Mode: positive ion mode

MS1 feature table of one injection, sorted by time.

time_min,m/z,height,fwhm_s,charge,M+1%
4.58,209.159,6.1e0,2,-,-
4.59,128.954,4.2e1,13,-,-
4.60,596.154,2.7e1,5,-,-
4.60,169.983,1.9e1,3,-,-
4.61,378.099,2.9e1,3,-,-
4.63,581.159,9.1e0,4,-,-
4.65,137.062,2.2e1,2,-,-
4.66,593.151,4.2e1,7,-,-
4.66,758.215,1.2e1,4,-,-
4.66,597.156,8.5e0,6,-,-
4.66,171.989,7.1e0,4,-,-
4.67,147.049,1.6e1,4,-,-
4.68,451.107,1.3e1,5,-,-
4.69,546.042,4.6e1,4,-,-
4.69,201.011,2.8e1,8,-,-
4.69,541.059,2.6e1,4,-,-
4.69,548.060,2.0e1,3,-,-
4.69,502.052,9.1e0,5,-,-
4.70,916.229,4.2e1,2,-,-
4.70,411.111,3.5e1,5,-,-
4.70,1409.246,1.9e1,2,-,-
4.71,158.004,8.6e0,4,-,-
4.72,186.958,2.2e1,2,-,-
4.73,640.187,4.6e1,3,-,-
4.74,111.983,1.7e1,7,-,-
4.76,128.955,4.3e1,11,-,-
4.76,625.163,2.0e1,6,-,-
4.79,102.092,2.6e1,36,-,-
4.79,100.511,1.2e1,8,-,-
4.79,114.980,7.1e0,6,-,-
4.79,559.097,7.1e0,4,-,-
4.79,155.001,3.7e1,15,-,-
4.79,114.967,1.2e1,4,-,-
4.81,655.181,3.5e1,4,-,-
4.81,186.962,3.1e1,3,-,-
4.81,115.968,1.1e1,5,-,-
4.82,185.983,1.4e1,5,-,-
4.82,159.968,8.1e0,5,-,-
4.84,130.972,3.1e1,6,-,-
4.85,1483.301,4.1e1,3,-,-
